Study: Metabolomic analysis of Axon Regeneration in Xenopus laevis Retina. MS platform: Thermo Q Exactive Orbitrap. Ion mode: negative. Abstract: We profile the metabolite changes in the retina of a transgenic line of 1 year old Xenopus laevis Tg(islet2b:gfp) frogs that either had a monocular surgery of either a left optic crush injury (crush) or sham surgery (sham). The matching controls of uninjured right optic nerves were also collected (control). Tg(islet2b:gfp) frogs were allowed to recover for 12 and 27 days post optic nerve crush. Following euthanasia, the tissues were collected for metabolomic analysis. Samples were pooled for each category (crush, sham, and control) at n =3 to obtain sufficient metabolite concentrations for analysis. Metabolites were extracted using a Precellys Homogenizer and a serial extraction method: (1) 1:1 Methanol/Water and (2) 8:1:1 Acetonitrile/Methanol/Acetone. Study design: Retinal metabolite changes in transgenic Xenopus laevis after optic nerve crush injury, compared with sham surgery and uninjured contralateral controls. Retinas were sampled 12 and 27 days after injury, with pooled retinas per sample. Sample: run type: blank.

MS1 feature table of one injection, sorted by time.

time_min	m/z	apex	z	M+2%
2.91	135.075	7.6e3	-	-
2.91	232.074	6.8e3	-	-
2.91	172.940	6.3e3	-	-
2.91	381.057	6.0e3	-	-
2.91	164.101	5.6e3	-	-
2.96	112.996	5.5e3	-	-
3.00	172.066	2.0e4	-	-
3.00	339.200	1.3e4	-	-
3.00	368.084	1.2e4	-	-
3.00	297.153	8.0e3	-	-
3.04	90.994	1.9e4	-	-
3.04	90.985	8.8e3	-	-
3.04	157.010	8.7e3	-	-
3.04	335.862	6.5e3	-	-
3.04	110.975	5.6e3	-	-
3.08	346.187	1.4e4	-	-
3.08	197.802	1.4e4	-	-
3.08	263.115	1.2e4	-	-
3.08	197.812	1.0e4	-	-
3.08	300.031	9.8e3	-	-
3.08	104.953	9.1e3	-	-
3.08	228.798	7.8e3	-	-
3.08	159.065	6.9e3	-	-
3.08	92.927	6.4e3	-	-
3.08	73.969	5.4e3	-	-
3.08	210.071	3.9e3	-	-
3.12	172.097	9.2e3	-	-
3.20	130.956	8.8e3	-	-
3.20	94.010	6.9e3	-	-
3.20	233.112	6.0e3	-	-
3.25	127.014	5.8e3	-	-
3.28	195.805	1.5e4	-	-
3.28	149.950	1.3e4	-	-
3.28	134.822	6.6e3	-	-
3.28	132.826	6.6e3	-	-
3.28	187.098	5.2e3	-	-
3.33	129.055	1.5e4	-	-
3.33	262.930	1.1e4	-	-
3.33	90.986	7.1e3	-	-
3.41	172.071	1.8e4	-	-
